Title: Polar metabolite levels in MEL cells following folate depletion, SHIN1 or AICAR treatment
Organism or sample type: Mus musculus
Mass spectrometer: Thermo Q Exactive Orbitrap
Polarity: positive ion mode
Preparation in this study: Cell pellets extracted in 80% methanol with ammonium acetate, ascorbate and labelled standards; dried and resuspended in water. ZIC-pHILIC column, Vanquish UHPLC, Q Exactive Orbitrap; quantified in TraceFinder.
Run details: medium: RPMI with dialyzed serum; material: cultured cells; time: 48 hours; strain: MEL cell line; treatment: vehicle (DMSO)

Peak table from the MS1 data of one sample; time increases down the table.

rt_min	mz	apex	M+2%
2.27	148.097	1.2e6	-
2.27	164.082	1.1e6	-
2.27	446.260	1.1e6	-
2.27	242.102	1.1e6	-
2.27	240.098	1.1e6	-
2.27	237.160	1.0e6	-
2.27	490.287	9.4e5	-
2.27	227.103	9.3e5	-
2.27	254.077	8.8e5	-
2.27	347.109	8.5e5	-
2.27	213.160	7.4e5	-
2.27	304.103	7.0e5	-
2.27	139.123	6.9e5	-
2.27	285.108	6.9e5	-
2.27	255.098	6.8e5	-
2.27	243.061	6.7e5	-
2.27	378.103	6.4e5	-
2.27	298.104	6.3e5	-
2.27	299.087	6.1e5	-
2.27	340.114	5.7e5	-
2.27	327.081	5.5e5	-
2.27	334.113	5.3e5	-
2.27	322.113	5.2e5	-
2.27	287.233	5.0e5	-
2.27	388.099	4.9e5	-
2.27	205.082	4.7e5	-
2.27	218.102	4.7e5	-
2.27	229.118	4.5e5	-
2.27	349.124	4.5e5	-
2.27	528.181	4.5e5	-
2.27	188.092	4.4e5	-
2.27	330.130	4.4e5	-
2.27	429.082	4.3e5	-
2.27	359.109	4.3e5	-
2.27	296.075	4.1e5	-
2.27	284.076	3.9e5	-
2.27	281.029	3.9e5	-
2.27	260.113	3.8e5	-
2.27	315.264	3.8e5	-
2.27	282.109	3.7e5	-
2.27	314.087	3.7e5	-
2.27	281.077	3.5e5	-
2.27	328.114	3.4e5	-
2.27	345.130	3.3e5	-
2.27	294.118	3.3e5	-
2.27	265.093	3.3e5	-
2.27	296.088	3.2e5	-
2.27	287.124	3.2e5	-
2.27	372.092	3.2e5	-
2.27	296.233	3.2e5	-
2.27	338.108	3.2e5	-
2.27	395.130	3.0e5	-
2.27	253.155	2.9e5	-
2.28	325.122	1.0e6	-
2.28	402.234	9.1e5	-
2.28	380.256	3.9e5	-
2.28	291.119	3.9e5	-
2.30	225.051	1.8e6	-
2.30	217.098	1.2e6	-
2.30	205.059	1.1e6	-
2.30	134.081	1.0e6	-
2.30	88.039	8.7e5	-
2.30	123.055	8.5e5	-
2.30	271.151	7.5e5	-
2.30	283.093	7.0e5	-
2.30	326.244	6.2e5	-
2.30	258.098	5.3e5	-
2.30	357.092	5.1e5	-
2.30	103.039	4.9e5	-
2.30	147.065	4.6e5	-
2.30	168.066	4.1e5	-
2.30	258.080	4.0e5	-
2.30	341.098	3.9e5	-
2.30	262.129	3.3e5	-
2.30	478.118	3.1e5	-
2.30	363.104	3.0e5	-
2.30	400.086	2.6e5	-
2.30	269.113	2.6e5	-
2.30	406.098	2.6e5	-
2.30	293.125	2.3e5	-
2.30	342.066	4.4e5	-
2.30	369.104	4.2e5	-
2.30	358.207	4.0e5	-
2.32	186.053	1.9e6	-
2.32	648.629	1.5e6	-
2.32	137.035	8.3e5	-
2.32	190.108	5.5e5	-
2.32	836.613	3.7e5	-
2.32	293.098	3.5e5	-
2.32	327.119	2.9e5	-
2.32	417.114	2.7e5	-
2.32	324.129	2.7e5	-
2.32	255.134	2.3e5	-
2.32	332.146	2.2e5	-
2.33	271.104	2.3e5	-
2.35	188.064	1.2e6	-
2.35	259.022	1.1e6	-
2.35	157.050	6.8e5	-
2.35	212.128	6.7e5	-
2.35	126.042	6.6e5	-
2.35	333.093	5.8e5	-
2.35	176.092	4.3e5	-
2.35	198.132	3.9e5	-
2.35	234.156	3.6e5	-
2.35	465.140	3.0e5	-
2.35	400.244	2.4e5	-
2.37	115.039	1.5e6	-
2.37	463.106	8.2e5	-
2.37	122.007	4.9e5	-
2.37	769.556	3.0e5	-
2.37	201.051	2.7e5	-
2.37	379.099	2.5e5	-
2.37	369.141	2.2e5	-
2.39	212.150	9.1e5	-
2.39	245.063	7.3e5	-
2.39	330.082	7.3e5	-
2.39	279.091	4.8e5	-
2.39	305.050	4.4e5	-
2.39	373.136	2.3e5	-
2.40	466.137	8.3e5	-
2.42	147.074	1.9e6	-
2.42	760.615	7.0e5	-
2.42	87.052	5.9e5	-
2.42	201.040	4.8e5	-
2.42	185.068	3.8e5	-
2.42	249.040	3.8e5	-
2.42	253.111	3.6e5	-
2.42	362.072	3.3e5	-
2.42	130.159	3.1e5	-
2.42	87.511	2.7e5	-
2.44	100.076	2.0e6	-
2.44	172.061	1.7e6	-
2.44	324.080	9.0e5	-
2.44	174.076	8.7e5	-
2.44	182.056	8.1e5	-
2.44	348.093	6.0e5	-
2.44	303.119	5.4e5	-
2.44	331.077	4.7e5	-
2.44	294.082	4.3e5	-
2.44	146.045	4.3e5	-
2.44	213.099	4.2e5	-
2.44	223.081	4.1e5	-
2.44	246.207	3.6e5	-
2.44	348.104	3.4e5	-
2.44	703.546	2.9e5	-
2.44	273.145	2.7e5	-
2.44	223.144	2.5e5	-
2.47	227.139	9.7e5	-
2.47	214.091	7.2e5	-
2.47	206.102	6.6e5	-
2.47	195.040	5.7e5	-
2.47	167.118	5.5e5	-
2.47	324.129	5.3e5	-
2.47	164.056	4.9e5	-
2.47	236.103	4.5e5	-
2.47	731.607	4.0e5	-
2.47	205.071	2.4e5	-
2.49	169.134	1.7e6	-
2.49	814.688	1.7e6	-
2.49	139.087	1.5e6	-
2.49	184.061	1.4e6	-
2.49	331.114	1.0e6	-
2.49	222.087	8.4e5	-
2.49	257.113	8.1e5	-
2.49	182.045	6.4e5	-
2.49	360.363	6.2e5	-
2.49	194.056	6.1e5	-
2.49	142.050	5.7e5	-
2.49	166.061	5.4e5	-
2.49	233.077	5.2e5	-
2.49	174.040	5.1e5	-
2.49	277.043	5.1e5	-
2.49	211.144	4.9e5	-
2.49	192.051	4.8e5	-
2.49	125.035	4.1e5	-
2.49	154.050	3.6e5	-
2.49	816.643	3.6e5	-
2.49	313.114	3.5e5	-
2.49	214.083	3.4e5	-
2.49	271.112	3.0e5	-
2.49	172.024	2.8e5	-
2.50	308.098	1.6e6	-
2.50	263.076	4.5e5	-
2.51	212.103	1.3e6	-
2.51	143.045	9.0e5	-
2.51	244.043	5.9e5	-
2.51	115.050	5.8e5	-
2.51	178.086	5.1e5	-
2.51	123.092	5.0e5	-
2.51	174.113	4.6e5	-
2.51	141.102	4.4e5	-
2.51	307.114	4.2e5	-
2.51	121.076	4.1e5	-
2.51	202.091	3.5e5	-
2.51	212.067	3.5e5	-
2.51	264.072	3.5e5	-
2.51	321.093	3.3e5	-
2.51	195.085	3.1e5	-
2.51	227.176	3.0e5	-
2.51	769.593	2.7e5	-
2.52	333.335	7.7e5	-
2.54	198.076	1.4e6	-
2.54	148.061	1.3e6	-
2.54	271.056	8.9e5	-
2.54	172.097	8.5e5	-
2.54	358.125	7.2e5	-
2.54	140.071	4.7e5	-
2.54	200.068	4.5e5	-
2.54	124.076	4.5e5	-
2.54	276.196	4.4e5	-
2.54	263.088	3.9e5	-
2.54	252.098	3.8e5	-
2.54	303.045	3.4e5	-
2.54	177.087	3.4e5	-
2.54	222.061	3.2e5	-
2.54	270.098	3.2e5	-
2.54	184.024	3.1e5	-
2.54	284.088	2.7e5	-
2.54	316.065	2.4e5	-
2.54	267.098	2.4e5	-
2.54	274.075	2.3e5	-
2.54	466.137	3.4e5	-
2.56	198.053	1.4e6	-
2.56	218.103	4.0e5	-
2.56	232.101	4.0e5	-
2.56	91.716	3.1e5	-
2.56	275.124	2.3e5	-
2.59	282.119	1.4e6	24
2.59	208.082	6.8e5	-
2.59	128.034	5.9e5	-
2.59	230.139	4.5e5	-
2.59	337.124	4.3e5	-
2.59	326.145	4.2e5	-
2.59	174.087	4.2e5	-
2.59	285.072	4.0e5	-
2.59	149.071	3.8e5	-
2.59	168.066	3.7e5	-
2.59	268.093	3.0e5	-
2.59	416.083	2.8e5	-
2.61	307.069	1.3e6	-
2.61	145.076	9.3e5	-
2.61	251.088	8.0e5	-
2.61	302.086	6.2e5	-
2.61	256.043	5.1e5	-
2.61	188.092	3.3e5	-
2.61	370.135	3.0e5	-
2.61	267.059	2.7e5	-
2.61	286.080	2.2e5	-
2.63	222.040	2.0e6	-
2.63	229.118	1.9e6	-
2.63	249.061	1.2e6	-
2.63	138.091	9.4e5	-
2.63	127.038	6.7e5	-
2.63	156.139	5.3e5	-
2.63	259.129	4.9e5	-
2.63	309.129	4.1e5	-
2.63	127.061	4.0e5	-
2.63	124.087	3.3e5	-
2.63	312.326	3.0e5	-
2.63	314.086	2.8e5	-
2.63	257.064	2.7e5	-
2.66	127.044	1.7e6	-
2.66	317.013	6.0e5	-
2.66	246.080	4.3e5	-
2.66	258.125	3.7e5	-
2.66	381.104	3.6e5	-
2.66	315.071	3.3e5	-
2.66	234.156	2.9e5	-
2.66	780.551	2.8e5	-
2.66	217.118	2.5e5	-
2.68	197.092	1.6e6	-
2.68	271.043	1.2e6	-
2.68	183.113	9.2e5	-
2.68	121.061	8.5e5	-
2.68	96.021	5.5e5	-
2.68	254.187	5.4e5	-
2.68	91.716	4.7e5	-
2.68	348.083	3.4e5	-
2.68	130.159	3.2e5	-
2.71	149.032	1.4e6	-
2.71	171.068	9.9e5	-
2.71	89.060	5.5e5	-
2.71	114.032	4.6e5	-
2.71	251.064	3.4e5	-
2.71	731.542	3.1e5	-
2.71	358.207	2.8e5	-
2.71	252.098	2.6e5	-
2.73	266.114	8.6e5	-
2.73	341.109	7.2e5	-
2.73	91.717	5.4e5	-
2.73	332.109	4.4e5	-
2.73	74.097	3.5e5	-
2.73	768.553	3.4e5	-
2.73	275.076	3.2e5	-
2.73	267.097	2.4e5	-
2.73	360.092	2.4e5	-
2.73	81.393	2.3e5	-
2.73	313.121	2.3e5	-
2.75	168.123	1.8e6	-
2.75	172.074	1.7e6	-
2.75	315.015	1.2e6	-
2.75	401.069	8.8e5	-
2.75	104.107	4.4e5	-
2.75	461.349	4.3e5	-
2.75	771.609	3.8e5	-
2.75	785.653	3.4e5	-
2.75	265.103	3.3e5	-
2.75	309.129	2.3e5	-
2.75	81.394	2.3e5	-
2.78	119.079	1.3e6	-
2.78	304.300	6.0e5	-
2.78	200.080	5.8e5	-
2.78	129.066	4.9e5	-
2.78	229.155	3.7e5	-
2.78	270.059	3.3e5	-
2.78	379.088	3.1e5	-
2.78	809.588	2.6e5	-
2.78	323.109	2.5e5	-
2.78	243.061	2.5e5	-
2.78	323.161	2.3e5	-
2.80	228.087	1.9e6	35
2.80	153.066	1.4e6	-
2.80	121.040	1.1e6	-
2.80	231.048	1.0e6	-
2.80	87.052	9.3e5	-
2.80	182.045	5.9e5	-
2.80	247.045	5.9e5	-
2.80	203.067	5.5e5	-
2.80	112.063	3.5e5	-
2.80	279.059	3.3e5	-
2.80	169.025	3.3e5	-
2.80	251.124	3.0e5	-
2.80	359.042	2.4e5	-
2.83	273.072	1.9e6	-
2.83	191.055	1.7e6	-
2.83	223.093	1.6e6	-
2.83	298.097	1.5e6	-
2.83	396.114	1.5e6	-
2.83	228.098	1.4e6	-
2.83	259.043	1.2e6	-
2.83	258.061	1.0e6	-
2.83	330.066	9.8e5	-
2.83	210.076	6.4e5	-
2.83	184.024	6.3e5	-
2.83	244.022	6.1e5	-
2.83	240.051	6.0e5	-
2.83	378.103	5.9e5	-
2.83	206.103	5.9e5	-
2.83	206.139	5.8e5	-
2.83	207.050	5.3e5	-
2.83	74.060	5.1e5	-
2.83	439.137	5.1e5	-
2.83	193.059	5.0e5	-
2.83	251.096	4.3e5	-
2.83	470.132	3.8e5	-
2.83	295.054	3.7e5	-
2.83	338.109	3.7e5	-
2.83	112.039	3.4e5	-
2.83	252.098	3.2e5	-
2.83	270.072	3.0e5	-
2.83	152.034	2.9e5	-
2.83	364.088	2.8e5	-
2.83	87.399	2.7e5	-
2.83	352.088	2.7e5	-
2.83	330.081	2.7e5	-
2.83	226.083	2.6e5	-
2.83	269.027	2.5e5	-
2.83	289.086	2.3e5	-
2.83	387.121	2.3e5	-
2.85	226.035	7.2e5	-
2.85	214.083	4.8e5	-
2.85	213.124	4.7e5	-
2.85	205.082	4.3e5	-
2.85	237.061	4.0e5	-
2.85	783.572	3.9e5	-
2.85	209.066	3.7e5	-
2.85	116.034	3.5e5	-
2.85	189.040	3.4e5	-
2.85	156.030	3.2e5	-
2.85	277.056	3.1e5	-
2.85	351.104	3.0e5	-
2.85	305.135	2.4e5	-
2.85	333.082	2.3e5	-
2.85	436.138	2.6e5	25
2.87	111.055	2.1e6	-
2.87	130.086	1.7e6	-
2.87	162.088	1.1e6	-
2.87	131.082	8.9e5	-
2.87	159.029	7.0e5	-
2.87	157.054	5.9e5	-
2.87	190.108	5.6e5	-
2.87	299.105	4.7e5	-
2.87	100.039	4.2e5	-
2.87	128.034	3.9e5	-
2.87	249.108	3.8e5	-
2.87	354.120	3.6e5	-
2.87	104.107	3.3e5	-
2.87	226.180	3.3e5	-
2.87	384.114	3.3e5	-
2.87	257.113	3.2e5	-
